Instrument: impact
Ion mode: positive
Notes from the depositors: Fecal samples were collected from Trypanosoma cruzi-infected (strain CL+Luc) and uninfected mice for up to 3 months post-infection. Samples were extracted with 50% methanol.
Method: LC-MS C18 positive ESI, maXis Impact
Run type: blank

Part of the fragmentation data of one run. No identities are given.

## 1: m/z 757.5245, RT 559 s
# M/Z	abundance
87.051	0.09
115.080	0.10
117.096	0.39
157.129	0.11
175.137	0.23
186.128	0.11
215.150	0.07
233.178	0.20
313.202	0.09
331.213	0.09
351.231	0.09
380.249	0.08
389.253	0.12
409.271	0.12
438.287	0.18
438.789	0.06
447.297	0.19
467.309	0.18
496.333	0.17
505.338	0.13
525.354	0.09
554.376	0.10
563.379	0.14
583.395	0.10
621.420	0.20
679.461	0.18
737.500	0.17
757.521	1.00

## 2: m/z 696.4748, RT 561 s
# M/Z	abundance
87.050	1.00
117.096	0.27
175.137	0.16
203.133	0.18
226.961	0.10
233.180	0.19
261.168	0.09
432.270	0.16
475.284	0.10
554.379	0.12
556.359	0.12
563.371	0.09
621.424	0.09
675.447	0.14
694.455	0.09
696.471	0.25

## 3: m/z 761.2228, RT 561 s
# M/Z	abundance
117.095	0.41
157.109	0.17
175.137	0.30
186.129	0.25
233.177	0.24
313.201	0.27
380.250	0.27
389.256	0.31
409.271	0.24
438.293	0.46
438.790	0.17
447.296	0.27
467.311	0.41
496.329	0.30
496.835	0.18
505.337	0.32
525.351	0.26
525.853	0.25
554.369	0.17
563.375	0.24
583.395	0.21
621.419	0.30
679.460	0.37
737.506	0.28
757.523	0.78
758.025	1.00
758.527	0.52
759.028	0.24

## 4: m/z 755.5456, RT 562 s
# M/Z	abundance
99.085	0.26
108.090	0.17
115.077	0.18
117.096	0.78
157.108	0.15
157.126	0.17
166.132	0.16
175.138	1.00
186.127	0.27
233.175	0.23
291.221	0.21
313.200	0.15
380.246	0.20
389.252	0.36
409.271	0.40
438.291	0.40
438.792	0.30
447.294	0.38
467.317	0.25
467.809	0.27
496.333	0.20
505.334	0.42
525.352	0.28
563.378	0.23
583.401	0.21
621.419	0.37
679.463	0.23
737.513	0.37

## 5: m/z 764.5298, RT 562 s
# M/Z	abundance
115.079	0.08
117.096	0.18
175.137	0.15
186.129	0.16
215.150	0.07
233.177	0.08
371.244	0.07
380.249	0.10
380.751	0.09
389.254	0.14
409.269	0.14
438.291	0.17
438.791	0.10
447.296	0.17
467.310	0.22
496.332	0.20
496.837	0.09
505.336	0.11
525.355	0.20
525.852	0.09
554.373	0.10
563.378	0.11
583.396	0.10
612.416	0.07
621.422	0.09
679.466	0.14
737.499	0.17
764.530	1.00

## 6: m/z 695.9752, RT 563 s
# M/Z	abundance
81.037	0.08
87.050	1.00
99.086	0.05
115.081	0.06
117.096	0.09
145.089	0.06
157.130	0.12
175.137	0.11
203.130	0.15
204.135	0.06
233.178	0.08
261.173	0.13
319.218	0.06
341.198	0.05
429.292	0.06
467.322	0.08
475.286	0.06
525.352	0.05
533.333	0.06
554.369	0.08
621.437	0.06
675.442	0.19
675.947	0.17
676.450	0.07
679.463	0.07
695.971	0.19

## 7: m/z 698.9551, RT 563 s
# M/Z	abundance
87.049	0.22
117.098	0.02
184.894	0.02
200.126	0.02
203.131	0.06
255.161	0.03
261.172	0.02
341.194	0.05
573.378	0.02
591.374	0.02
675.447	0.06
675.959	0.06
695.487	0.02
695.723	0.03
695.970	0.10
696.221	0.11
696.468	0.06
696.716	0.09
696.969	0.04
698.953	1.00

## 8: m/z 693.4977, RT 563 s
# M/Z	abundance
87.050	1.00
117.096	0.21
145.092	0.08
157.126	0.10
175.134	0.11
203.131	0.22
291.223	0.09
341.198	0.07
359.208	0.07
418.254	0.11
482.320	0.07
487.321	0.06
505.331	0.10
563.355	0.06
675.938	0.06
679.467	0.06
691.467	0.16

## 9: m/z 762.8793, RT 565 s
# M/Z	abundance
87.050	0.30
99.086	0.30
115.081	0.40
117.096	1.00
157.109	0.29
157.128	0.47
175.137	0.66
186.128	0.74
215.152	0.30
233.178	0.38
380.246	0.40
389.254	0.61
409.269	0.60
438.288	0.65
438.793	0.46
447.295	0.58
467.314	0.68
467.813	0.31
496.336	0.70
496.838	0.50
505.338	0.71
525.350	0.54
525.853	0.34
554.374	0.52
563.374	0.44
621.418	0.62
679.457	0.58
737.502	0.75

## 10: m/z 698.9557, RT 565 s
# M/Z	abundance
87.049	0.27
115.081	0.02
117.095	0.05
133.094	0.02
175.137	0.03
184.076	0.02
203.133	0.04
417.249	0.03
475.291	0.03
533.321	0.03
646.425	0.02
675.447	0.07
675.951	0.04
684.956	0.02
685.212	0.02
695.471	0.06
695.723	0.04
695.973	0.17
696.220	0.14
696.472	0.11
696.721	0.08
697.218	0.03
698.954	1.00

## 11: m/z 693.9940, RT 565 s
# M/Z	abundance
81.035	0.10
87.050	1.00
101.101	0.10
117.096	0.17
133.091	0.12
145.090	0.13
177.114	0.09
203.132	0.26
233.174	0.12
261.176	0.10
409.271	0.15
417.256	0.17
475.292	0.11
496.322	0.10
505.352	0.10
518.350	0.11
525.848	0.13
526.347	0.14
584.400	0.10
612.417	0.10
612.921	0.09
674.708	0.11
675.454	0.28
691.466	0.19
691.731	0.12
692.451	0.15

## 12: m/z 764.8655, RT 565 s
# M/Z	abundance
99.086	0.09
117.096	0.19
175.137	0.16
186.129	0.11
233.180	0.10
313.202	0.10
351.230	0.10
380.249	0.14
389.255	0.17
409.271	0.17
409.768	0.09
438.288	0.18
438.788	0.09
447.295	0.20
467.311	0.26
467.814	0.20
496.332	0.25
496.835	0.13
505.334	0.14
525.355	0.17
554.377	0.17
554.878	0.09
563.380	0.10
583.900	0.09
621.415	0.12
679.459	0.14
737.503	0.20
764.864	1.00

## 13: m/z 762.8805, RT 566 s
# M/Z	abundance
87.051	0.33
99.087	0.38
108.092	0.37
117.095	0.98
157.109	0.49
157.125	0.65
175.137	1.00
186.130	0.52
215.149	0.38
233.178	0.55
380.248	0.46
389.252	0.77
409.271	0.71
438.289	0.89
447.296	0.91
467.314	0.86
496.329	0.80
496.833	0.58
505.337	0.92
525.351	0.67
525.858	0.49
554.375	0.59
563.375	0.74
621.416	0.88
641.436	0.33
679.464	0.81
680.469	0.41
737.501	0.84

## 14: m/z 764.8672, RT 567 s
# M/Z	abundance
99.087	0.11
117.096	0.19
157.109	0.12
175.137	0.13
186.128	0.20
233.179	0.11
313.201	0.10
380.251	0.15
389.254	0.16
409.267	0.23
409.770	0.17
438.293	0.19
447.292	0.18
467.311	0.28
467.814	0.13
496.335	0.30
496.832	0.13
505.335	0.18
525.353	0.20
525.856	0.12
554.373	0.18
554.874	0.13
563.377	0.15
621.421	0.16
679.460	0.17
737.501	0.18
738.510	0.12
764.862	1.00

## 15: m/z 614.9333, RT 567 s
# M/Z	abundance
99.086	0.23
157.127	0.63
233.183	0.27
588.892	0.29
594.904	0.29
611.393	0.46
611.894	1.00
612.385	0.34
612.424	0.31

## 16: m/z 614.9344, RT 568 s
# M/Z	abundance
87.050	0.38
115.081	0.28
117.098	0.38
157.128	1.00
525.865	0.38
611.386	0.96
611.893	0.97
612.407	0.65
612.909	0.40

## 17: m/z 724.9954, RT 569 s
# M/Z	abundance
81.037	0.19
87.050	1.00
117.095	0.33
145.090	0.12
157.131	0.13
175.138	0.30
186.129	0.11
200.118	0.12
203.128	0.18
233.177	0.18
467.322	0.12
525.856	0.10
704.468	0.10
704.970	0.13
707.233	0.12
721.241	0.15
721.489	0.40
721.745	0.35
721.987	0.27
722.224	0.17
722.492	0.14

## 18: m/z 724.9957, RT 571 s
# M/Z	abundance
59.060	0.07
87.050	1.00
88.054	0.10
99.086	0.06
108.090	0.05
117.096	0.18
145.088	0.05
175.137	0.07
186.130	0.05
203.130	0.22
233.180	0.09
255.160	0.05
261.171	0.16
341.197	0.06
371.240	0.05
417.244	0.05
475.294	0.08
533.327	0.06
591.377	0.05
649.428	0.06
704.468	0.11
707.476	0.08
721.245	0.06
721.490	0.17
721.734	0.05
721.985	0.10
722.227	0.10
724.992	0.06

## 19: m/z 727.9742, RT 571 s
# M/Z	abundance
87.050	0.22
99.086	0.02
115.079	0.03
117.096	0.05
157.130	0.03
175.136	0.02
203.133	0.09
233.179	0.03
258.170	0.02
261.172	0.04
319.210	0.02
341.196	0.02
399.241	0.02
409.270	0.02
417.250	0.06
447.307	0.02
533.335	0.04
595.369	0.02
649.406	0.02
679.464	0.02
698.454	0.02
704.467	0.06
704.971	0.03
705.468	0.02
707.466	0.02
725.471	0.03
727.976	1.00

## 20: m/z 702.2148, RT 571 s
# M/Z	abundance
99.086	0.14
167.060	0.17
184.079	0.09
223.069	0.54
224.068	0.11
225.046	0.30
281.054	0.12
285.013	0.21
286.010	0.09
297.082	0.10
299.065	0.50
300.063	0.08
341.016	0.17
355.072	1.00
356.071	0.30
357.073	0.27
359.033	0.47
360.032	0.19
361.027	0.13
371.105	0.48
372.106	0.22
429.088	0.17
445.121	0.08
698.451	0.21
698.952	0.53
699.457	0.48
699.955	0.29
700.468	0.08

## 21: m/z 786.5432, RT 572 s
# M/Z	abundance
87.049	0.04
115.078	0.05
117.096	0.09
157.110	0.03
175.138	0.14
186.129	0.08
233.178	0.05
273.189	0.04
291.221	0.04
389.253	0.06
433.272	0.03
447.285	0.03
737.499	0.03
764.197	0.14
764.527	0.23
764.860	0.11
765.190	0.09
765.545	0.05
783.186	0.04
783.548	0.14
783.868	0.10
784.204	0.06
784.544	0.07
784.872	0.03
786.542	1.00

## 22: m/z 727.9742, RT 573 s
# M/Z	abundance
87.050	0.29
88.053	0.01
99.085	0.02
117.096	0.02
133.090	0.02
157.126	0.03
175.139	0.04
200.124	0.04
203.134	0.03
204.137	0.02
233.178	0.02
261.172	0.05
319.212	0.01
341.199	0.02
359.208	0.02
417.249	0.02
447.293	0.02
475.291	0.03
505.327	0.02
517.678	0.01
533.334	0.02
591.381	0.03
704.465	0.06
704.974	0.05
707.456	0.02
725.142	0.02
725.471	0.02
727.976	1.00

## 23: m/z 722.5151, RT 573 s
# M/Z	abundance
81.037	0.14
87.050	1.00
99.086	0.08
101.102	0.09
115.080	0.09
117.096	0.26
145.093	0.11
157.128	0.12
175.139	0.16
186.132	0.10
200.127	0.17
203.134	0.18
229.151	0.08
233.176	0.12
261.174	0.14
331.214	0.08
359.207	0.07
388.239	0.08
399.246	0.08
417.242	0.11
433.284	0.07
475.304	0.09
533.337	0.08
591.388	0.09
684.965	0.09
704.989	0.07
720.460	0.07
720.984	0.17

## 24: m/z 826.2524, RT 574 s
# M/Z	abundance
87.051	0.38
99.086	0.40
115.081	0.39
117.096	1.00
133.094	0.23
137.110	0.32
157.127	0.79
175.138	0.77
186.129	0.30
233.179	0.62
388.245	0.23
389.254	0.22
417.266	0.35
446.287	0.32
447.292	0.43
453.300	0.22
475.309	0.31
504.331	0.38
525.359	0.23
533.853	0.28
562.375	0.24
563.372	0.31
621.423	0.25
679.460	0.33
695.456	0.26
737.507	0.33
811.550	0.35
823.560	0.23

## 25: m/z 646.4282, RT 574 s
# M/Z	abundance
81.034	0.05
89.066	0.04
99.086	0.08
115.081	0.07
157.102	0.04
157.129	0.17
389.251	0.04
438.295	0.04
467.316	0.06
583.904	0.04
623.929	0.09
644.101	0.05
646.425	1.00

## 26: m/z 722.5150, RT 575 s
# M/Z	abundance
81.038	0.08
87.050	1.00
99.089	0.13
117.094	0.19
145.090	0.08
175.137	0.19
186.131	0.08
203.131	0.22
233.176	0.18
234.181	0.12
235.159	0.08
261.174	0.12
313.203	0.07
438.292	0.11
461.302	0.11
496.312	0.08
505.332	0.10
519.342	0.08
533.357	0.10
554.385	0.10
562.880	0.08
563.371	0.10
704.472	0.10
707.466	0.12
720.995	0.18

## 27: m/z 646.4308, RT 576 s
# M/Z	abundance
87.050	0.05
157.128	0.17
175.137	0.04
215.166	0.05
371.244	0.08
429.279	0.05
438.290	0.07
460.295	0.04
623.435	0.09
646.429	1.00

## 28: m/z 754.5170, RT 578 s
# M/Z	abundance
87.050	1.00
108.092	0.24
115.080	0.23
117.096	0.78
157.110	0.18
157.126	0.24
175.138	0.44
186.127	0.32
203.132	0.20
233.177	0.34
313.203	0.26
371.242	0.18
380.252	0.24
389.249	0.20
409.269	0.31
438.293	0.27
447.291	0.39
467.314	0.29
467.811	0.18
496.329	0.32
496.830	0.19
505.338	0.28
525.355	0.18
554.375	0.24
563.381	0.31
621.419	0.27
679.464	0.35
737.502	0.37

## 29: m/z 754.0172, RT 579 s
# M/Z	abundance
81.036	0.11
87.050	1.00
99.087	0.19
108.092	0.14
115.080	0.23
117.097	0.61
157.127	0.21
175.137	0.43
203.132	0.28
233.179	0.23
313.200	0.14
380.246	0.18
389.254	0.19
409.272	0.16
438.293	0.19
438.792	0.11
447.296	0.22
467.314	0.25
467.813	0.15
496.335	0.23
505.337	0.32
506.339	0.11
525.355	0.20
554.372	0.15
563.374	0.23
621.416	0.24
679.470	0.20
737.507	0.14

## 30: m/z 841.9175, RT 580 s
# M/Z	abundance
99.086	0.23
115.082	0.13
117.096	0.21
175.136	0.24
186.130	0.18
233.180	0.12
351.226	0.17
380.249	0.16
389.258	0.15
409.270	0.25
409.773	0.14
438.290	0.28
447.295	0.17
467.311	0.27
496.335	0.36
505.336	0.15
525.351	0.27
554.371	0.17
554.882	0.16
563.381	0.15
583.395	0.23
583.897	0.18
612.919	0.14
621.425	0.16
679.457	0.14
737.505	0.19
795.543	0.19
841.914	1.00
